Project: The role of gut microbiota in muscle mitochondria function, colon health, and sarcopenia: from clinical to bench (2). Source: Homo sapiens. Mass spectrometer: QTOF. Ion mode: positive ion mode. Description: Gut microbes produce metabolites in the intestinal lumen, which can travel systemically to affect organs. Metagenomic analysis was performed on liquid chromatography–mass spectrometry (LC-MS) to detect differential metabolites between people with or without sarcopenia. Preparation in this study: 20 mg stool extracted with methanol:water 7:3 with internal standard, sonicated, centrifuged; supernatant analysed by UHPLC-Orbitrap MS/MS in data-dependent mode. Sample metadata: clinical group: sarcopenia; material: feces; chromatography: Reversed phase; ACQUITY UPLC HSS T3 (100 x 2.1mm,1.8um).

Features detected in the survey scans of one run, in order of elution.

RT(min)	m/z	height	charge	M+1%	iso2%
2.87	423.218	2.7e2	-	-	-
2.88	291.145	5.9e2	-	-	-
2.88	374.160	4.5e2	-	-	-
2.89	321.180	1.4e3	1	20	-
2.90	352.189	2.9e2	-	-	-
2.91	305.152	1.4e3	-	-	-
2.91	262.981	3.3e2	-	-	-
2.91	250.108	3.3e2	-	-	-
2.91	253.153	3.2e2	-	-	-
2.91	137.060	3.3e2	-	-	-
2.91	239.174	3.0e2	-	-	-
2.92	357.165	1.4e3	-	-	-
2.92	234.131	9.2e2	-	-	-
2.92	303.135	6.3e2	-	-	-
2.92	312.192	4.7e2	-	-	-
2.92	272.936	3.1e2	-	-	-
2.92	285.125	2.7e2	-	-	-
2.93	169.077	1.5e3	-	-	-
2.93	144.081	1.4e3	-	-	-
2.93	351.190	1.1e3	-	-	-
2.93	435.182	4.0e2	-	-	-
2.93	238.107	3.6e2	-	-	-
2.93	84.045	3.5e2	-	-	-
2.93	144.102	3.3e2	-	-	-
2.93	379.148	3.0e2	-	-	-
2.94	217.098	1.2e3	-	-	-
2.94	191.155	4.7e2	-	-	-
2.94	85.065	3.4e2	-	-	-
2.94	118.086	3.2e2	-	-	-
2.94	176.989	3.0e2	-	-	-
2.95	246.008	9.2e2	-	-	-
2.95	190.050	7.9e2	-	-	-
2.95	80.050	5.6e2	-	-	-
2.95	114.502	5.4e2	-	-	-
2.95	206.048	5.0e2	-	-	-
2.95	306.206	4.9e2	-	-	-
2.95	320.167	4.5e2	-	-	-
2.95	363.191	4.4e2	-	-	-
2.95	337.171	3.9e2	-	-	-
2.95	243.120	3.8e2	-	-	-
2.95	221.128	3.2e2	-	-	-
2.96	239.139	1.4e3	-	-	-
2.96	225.111	7.5e2	-	-	-
2.96	213.112	6.9e2	-	-	-
2.96	355.185	4.5e2	-	-	-
2.96	366.169	3.8e2	-	-	-
2.96	350.206	3.7e2	-	-	-
2.96	97.065	3.6e2	-	-	-
2.96	295.115	3.1e2	-	-	-
2.96	214.154	1.2e3	-	-	-
2.96	99.044	7.2e2	-	-	-
2.96	166.087	4.9e2	-	-	-
2.96	249.160	4.6e2	-	-	-
2.96	287.233	4.6e2	-	-	-
2.96	308.186	4.5e2	-	-	-
2.96	93.070	3.8e2	-	-	-
2.97	266.175	1.4e3	-	-	-
2.97	158.979	7.2e2	-	-	-
2.97	269.138	5.3e2	-	-	-
2.97	233.091	4.7e2	-	-	-
2.97	225.073	4.4e2	-	-	-
2.97	233.128	3.0e2	-	-	-
2.98	207.102	6.1e2	-	-	-
2.98	218.175	4.4e2	-	-	-
2.98	123.080	3.6e2	-	-	-
2.98	139.075	3.4e2	-	-	-
2.99	405.165	6.3e2	-	-	-
2.99	255.121	4.7e2	-	-	-
2.99	126.022	2.7e2	-	-	-
3.00	245.186	9.1e2	-	-	-
3.00	212.129	7.6e2	-	-	-
3.00	313.174	6.0e2	-	-	-
3.00	247.145	4.5e2	-	-	-
3.00	248.164	3.7e2	-	-	-
3.00	72.081	3.0e2	-	-	-
3.00	342.238	2.8e2	-	-	-
3.00	155.107	2.7e2	-	-	-
3.00	149.096	2.5e2	-	-	-
3.01	345.238	8.6e2	-	-	-
3.01	126.091	8.4e2	-	-	-
3.01	273.181	6.3e2	-	-	-
3.01	171.100	4.9e2	-	-	-
3.01	331.168	4.8e2	-	-	-
3.01	340.211	4.5e2	-	-	-
3.01	111.080	3.5e2	-	-	-
3.01	302.159	3.0e2	-	-	-
3.01	207.109	1.4e3	-	-	-
3.01	183.102	6.5e2	-	-	-
3.01	292.166	6.2e2	-	-	-
3.01	337.174	5.7e2	-	-	-
3.01	265.155	4.7e2	-	-	-
3.01	326.207	3.6e2	-	-	-
3.01	359.178	3.4e2	-	-	-
3.01	283.115	3.0e2	-	-	-
3.02	312.192	9.3e2	-	-	-
3.02	236.164	7.0e2	-	-	-
3.02	348.192	6.8e2	-	-	-
3.02	269.142	6.0e2	-	-	-
3.02	164.071	5.3e2	-	-	-
3.02	224.093	5.2e2	-	-	-
3.02	145.064	4.8e2	-	-	-
3.02	181.085	3.1e2	-	-	-
3.03	191.107	1.5e3	-	-	-
3.03	173.096	1.3e3	-	-	-
3.03	209.117	1.2e3	-	-	-
3.03	95.085	7.9e2	-	-	-
3.03	249.111	5.8e2	-	-	-
3.03	283.065	5.4e2	-	-	-
3.03	317.152	5.1e2	-	-	-
3.03	239.133	3.0e2	-	-	-
3.03	111.044	3.0e2	-	-	-
3.04	229.062	1.0e3	-	-	-
3.04	349.176	8.0e2	-	-	-
3.04	355.166	7.4e2	-	-	-
3.04	113.986	6.8e2	-	-	-
3.04	264.070	6.6e2	-	-	-
3.04	330.238	3.2e2	-	-	-
3.04	137.097	3.1e2	-	-	-
3.04	239.089	3.1e2	-	-	-
3.05	227.127	9.3e2	-	-	-
3.05	207.079	6.1e2	-	-	-
3.05	377.172	5.1e2	-	-	-
3.06	402.232	8.2e2	-	-	-
3.06	407.188	6.5e2	-	-	-
3.06	241.117	4.2e2	-	-	-
3.06	107.086	2.9e2	-	-	-
3.06	268.121	2.9e2	-	-	-
3.06	267.121	1.1e3	-	-	-
3.06	378.176	4.6e2	-	-	-
3.06	235.094	3.7e2	-	-	-
3.07	409.182	1.5e3	-	-	-
3.07	214.086	1.2e3	-	-	-
3.07	273.217	1.0e3	-	-	-
3.07	143.073	5.6e2	-	-	-
3.07	156.080	4.2e2	-	-	-
3.07	188.069	3.9e2	-	-	-
3.08	168.081	1.1e3	-	-	-
3.08	127.006	7.2e2	-	-	-
3.08	230.117	5.6e2	-	-	-
3.08	194.154	5.5e2	-	-	-
3.08	324.192	4.6e2	-	-	-
3.09	320.185	1.1e3	-	-	-
3.09	275.139	1.0e3	-	-	-
3.09	144.081	9.6e2	-	-	-
3.09	532.216	8.8e2	-	-	-
3.09	186.092	4.4e2	-	-	-
3.09	341.207	4.0e2	-	-	-
3.11	279.170	6.9e2	-	-	-
3.11	130.065	5.1e2	-	-	-
3.11	83.050	3.1e2	-	-	-
3.11	273.123	9.2e2	-	-	-
3.11	258.133	4.3e2	-	-	-
3.12	223.095	6.7e2	-	-	-
3.12	87.044	5.1e2	-	-	-
3.12	389.170	5.0e2	-	-	-
3.12	311.155	4.3e2	-	-	-
3.12	253.143	4.2e2	-	-	-
3.12	285.127	3.5e2	-	-	-
3.12	157.974	2.9e2	-	-	-
3.13	229.068	1.2e3	-	-	-
3.13	81.070	6.1e2	-	-	-
3.13	330.239	5.6e2	-	-	-
3.13	416.226	4.9e2	-	-	-
3.13	169.123	4.1e2	-	-	-
3.13	147.065	3.7e2	-	-	-
3.13	323.196	3.5e2	-	-	-
3.14	387.155	1.2e3	-	-	-
3.14	225.111	1.1e3	-	-	-
3.14	381.190	7.3e2	-	-	-
3.14	311.196	7.1e2	-	-	-
3.14	421.183	5.7e2	-	-	-
3.14	118.086	5.6e2	-	-	-
3.14	219.112	4.7e2	-	-	-
3.14	233.092	4.6e2	-	-	-
3.14	365.172	4.0e2	-	-	-
3.15	207.101	1.0e3	-	-	-
3.15	198.059	6.8e2	-	-	-
3.15	235.110	4.7e2	-	-	-
3.15	311.149	4.6e2	-	-	-
3.15	174.149	4.6e2	-	-	-
3.15	312.193	4.2e2	-	-	-
3.15	79.055	3.9e2	-	-	-
3.15	101.060	2.9e2	-	-	-
3.16	335.159	1.5e3	1	33	-
3.16	265.105	8.7e2	-	-	-
3.16	95.049	6.8e2	-	-	-
3.16	405.285	6.7e2	-	-	-
3.16	308.185	5.5e2	-	-	-
3.16	244.097	1.2e3	-	-	-
3.16	230.138	7.1e2	-	-	-
3.16	377.146	6.2e2	-	-	-
3.16	232.116	4.9e2	-	-	-
3.16	354.145	4.2e2	-	-	-
3.16	328.154	4.0e2	-	-	-
3.16	291.136	3.9e2	-	-	-
3.16	252.121	3.1e2	-	-	-
3.17	245.186	7.6e2	-	-	-
3.17	211.133	7.5e2	-	-	-
3.17	267.168	6.7e2	-	-	-
3.17	214.086	3.5e2	-	-	-
3.17	227.175	3.2e2	-	-	-
3.18	250.105	8.0e2	-	-	-
3.18	328.190	4.7e2	-	-	-
3.18	360.143	3.6e2	-	-	-
3.19	477.229	5.4e2	-	-	-
3.19	472.275	5.1e2	-	-	-
3.20	184.170	1.5e3	-	-	-
3.20	266.175	9.9e2	-	-	-
3.20	215.126	7.0e2	-	-	-
3.20	113.060	4.3e2	-	-	-
3.21	243.114	8.7e2	-	-	-
3.21	257.131	4.1e2	-	-	-
3.22	340.259	1.4e3	-	-	-
3.22	241.097	1.4e3	-	-	-
3.22	256.133	7.2e2	-	-	-
3.22	362.240	6.0e2	-	-	-
3.22	231.170	5.2e2	-	-	-
3.23	446.259	5.9e2	-	-	-
3.23	229.068	5.6e2	-	-	-
3.23	330.201	5.4e2	-	-	-
3.23	97.065	3.5e2	-	-	-
3.23	239.129	3.2e2	-	-	-
3.24	453.209	1.1e3	-	-	-
3.24	415.253	8.3e2	-	-	-
3.24	377.206	3.8e2	-	-	-
3.24	321.181	2.7e2	-	-	-
3.24	155.107	2.6e2	-	-	-
3.25	145.133	9.7e2	-	-	-
3.25	127.075	5.0e2	-	-	-
3.25	283.110	5.0e2	-	-	-
3.25	242.101	3.1e2	-	-	-
3.25	128.107	3.1e2	-	-	-
3.26	165.090	6.0e2	-	-	-
3.26	182.082	4.3e2	-	-	-
3.26	256.165	4.0e2	-	-	-
3.26	313.162	3.3e2	-	-	-
3.26	477.295	1.0e3	-	-	-
3.26	335.196	7.7e2	-	-	-
3.26	359.228	3.9e2	-	-	-
3.26	323.196	3.9e2	-	-	-
3.26	145.007	2.7e2	-	-	-
3.27	285.181	1.0e3	-	-	-
3.27	276.089	6.2e2	-	-	-
3.27	301.223	5.4e2	-	-	-
3.27	239.089	4.2e2	-	-	-
3.27	332.217	3.7e2	-	-	-
3.28	167.106	1.1e3	-	-	-
3.28	339.191	9.6e2	-	-	-
3.28	245.095	6.7e2	-	-	-
3.28	251.127	5.3e2	-	-	-
3.29	282.191	1.3e3	-	-	-
3.29	287.146	4.7e2	-	-	-
3.29	262.981	3.9e2	-	-	-
3.29	373.244	3.5e2	-	-	-
3.31	273.135	3.5e2	-	-	-
3.33	521.256	7.5e2	-	-	-
3.33	333.148	3.3e2	-	-	-
3.34	516.299	6.8e2	-	-	-
3.34	291.137	3.4e2	-	-	-
3.35	224.092	3.7e2	-	-	-
3.35	138.092	1.2e3	-	-	-
3.35	279.169	5.6e2	-	-	-
3.36	210.110	1.3e3	-	-	-
3.36	110.097	5.0e2	-	-	-
3.36	164.071	4.9e2	-	-	-
3.36	209.080	4.3e2	-	-	-
3.36	254.069	3.1e2	-	-	-
3.37	192.065	5.9e2	-	-	-
3.37	349.174	5.2e2	-	-	-
3.37	332.217	4.4e2	-	-	-
3.37	125.026	2.8e2	-	-	-
3.38	265.154	1.4e3	-	-	-
3.38	342.169	1.0e3	-	-	-
3.39	497.236	9.6e2	-	-	-
3.39	194.154	4.6e2	-	-	-
3.40	163.076	5.0e2	-	-	-
3.40	316.221	4.3e2	-	-	-
3.40	230.102	3.7e2	-	-	-
3.40	178.150	3.2e2	-	-	-
3.40	495.240	3.2e2	-	-	-
3.40	373.175	4.6e2	-	-	-
3.41	325.155	1.1e3	-	-	-
3.41	171.092	8.7e2	-	-	-
3.41	321.093	8.5e2	-	-	-
3.41	206.128	5.7e2	-	-	-
3.41	461.227	5.5e2	-	-	-
3.41	115.075	4.8e2	-	-	-
3.42	291.134	8.2e2	-	-	-
3.42	213.043	5.8e2	-	-	-
3.42	344.253	4.9e2	-	-	-
3.42	311.144	4.6e2	-	-	-
3.42	69.070	4.3e2	-	-	-
3.43	323.198	1.3e3	1	20	-
3.43	496.243	6.3e2	-	-	-
3.43	184.144	5.4e2	-	-	-
3.45	314.174	1.3e3	-	-	-
3.45	366.133	7.7e2	-	-	-
3.45	353.207	6.1e2	-	-	-
3.45	281.093	5.4e2	-	-	-
3.45	123.080	3.6e2	-	-	-
3.45	232.154	6.5e2	-	-	-
3.45	319.165	6.5e2	-	-	-
3.45	316.213	4.3e2	-	-	-
3.45	214.144	4.3e2	-	-	-
3.45	84.081	3.9e2	-	-	-
3.45	338.205	3.7e2	-	-	-
3.45	258.180	3.4e2	-	-	-
3.46	560.326	1.5e3	-	-	-
3.46	565.281	9.9e2	-	-	-
3.46	254.137	5.2e2	-	-	-
3.46	184.096	3.9e2	-	-	-
3.47	308.221	5.1e2	-	-	-
3.47	338.967	2.9e2	-	-	-
3.48	209.080	6.2e2	-	-	-
3.48	109.065	5.4e2	-	-	-
3.48	347.196	5.4e2	-	-	-
3.48	293.137	3.2e2	-	-	-
3.48	136.922	3.0e2	-	-	-
3.49	362.197	4.3e2	-	-	-
3.50	274.128	1.0e3	-	-	-
3.50	323.150	4.5e2	-	-	-
3.51	541.261	6.7e2	-	-	-
3.51	283.115	5.0e2	-	-	-
3.51	259.939	2.4e2	-	-	-
3.52	163.112	1.1e3	-	-	-
3.52	245.138	8.2e2	-	-	-
3.52	210.113	5.9e2	-	-	-
3.52	243.121	3.0e2	-	-	-
3.52	147.047	3.0e2	-	-	-
3.53	283.092	8.5e2	-	-	-
3.53	202.180	5.9e2	-	-	-
3.53	357.200	5.5e2	-	-	-
3.53	170.118	4.0e2	-	-	-
3.53	199.095	2.8e2	-	-	-
3.54	304.167	4.7e2	-	-	-
3.54	91.055	4.4e2	-	-	-
3.54	149.096	3.7e2	-	-	-
3.54	135.117	3.4e2	-	-	-
3.54	265.147	3.1e2	-	-	-
3.54	262.164	2.6e2	-	-	-
3.55	450.248	1.5e3	1	25	-
3.55	339.189	5.4e2	-	-	-
3.55	153.091	5.1e2	-	-	-
3.55	387.142	4.5e2	-	-	-
3.55	93.070	4.3e2	-	-	-
3.55	181.085	3.5e2	-	-	-
3.55	239.089	6.4e2	-	-	-
3.55	169.122	5.2e2	-	-	-
3.55	271.060	5.0e2	-	-	-
3.55	131.049	3.7e2	-	-	-
3.55	321.131	3.5e2	-	-	-
3.56	230.079	1.1e3	-	-	-
3.56	107.049	8.6e2	-	-	-
3.56	208.097	8.1e2	-	-	-
3.56	183.138	7.3e2	-	-	-
3.56	79.055	6.8e2	-	-	-
3.56	275.131	5.6e2	-	-	-
3.56	243.150	3.9e2	-	-	-
3.56	280.119	3.1e2	-	-	-
3.56	325.163	3.0e2	-	-	-
3.57	199.132	5.5e2	-	-	-
3.57	323.154	5.0e2	-	-	-
3.58	199.028	6.4e2	-	-	-
3.58	205.045	6.2e2	-	-	-
3.58	165.129	4.7e2	-	-	-
3.58	308.221	4.1e2	-	-	-
3.58	195.138	3.9e2	-	-	-
3.59	609.308	1.1e3	-	-	-
3.59	271.151	9.2e2	-	-	-
3.59	225.148	6.1e2	-	-	-
3.59	310.237	6.0e2	-	-	-
3.59	141.091	4.2e2	-	-	-
3.59	213.149	3.8e2	-	-	-
3.59	151.075	3.7e2	-	-	-
3.59	237.158	3.6e2	-	-	-
3.59	71.050	3.5e2	-	-	-
3.59	274.162	2.5e2	-	-	-
3.59	209.079	2.5e2	-	-	-
3.60	104.993	5.6e2	-	-	-
3.60	287.140	4.1e2	-	-	-
3.60	195.102	3.5e2	-	-	-
3.60	169.084	3.4e2	-	-	-
3.60	322.201	1.1e3	-	-	-
3.60	248.164	5.6e2	-	-	-
3.60	298.212	5.2e2	-	-	-
3.60	147.047	3.7e2	-	-	-
3.60	293.137	2.4e2	-	-	-
3.61	453.342	7.9e2	-	-	-
3.61	113.060	6.2e2	-	-	-
3.61	262.180	4.9e2	-	-	-
3.61	475.325	4.5e2	-	-	-
3.61	177.947	3.4e2	-	-	-
3.62	446.326	5.1e2	-	-	-
3.62	226.108	4.6e2	-	-	-
3.62	139.075	2.7e2	-	-	-
3.63	585.286	5.6e2	-	-	-
3.63	211.095	2.8e2	-	-	-
3.63	180.102	2.6e2	-	-	-
3.64	87.044	7.6e2	-	-	-
3.64	95.049	6.3e2	-	-	-
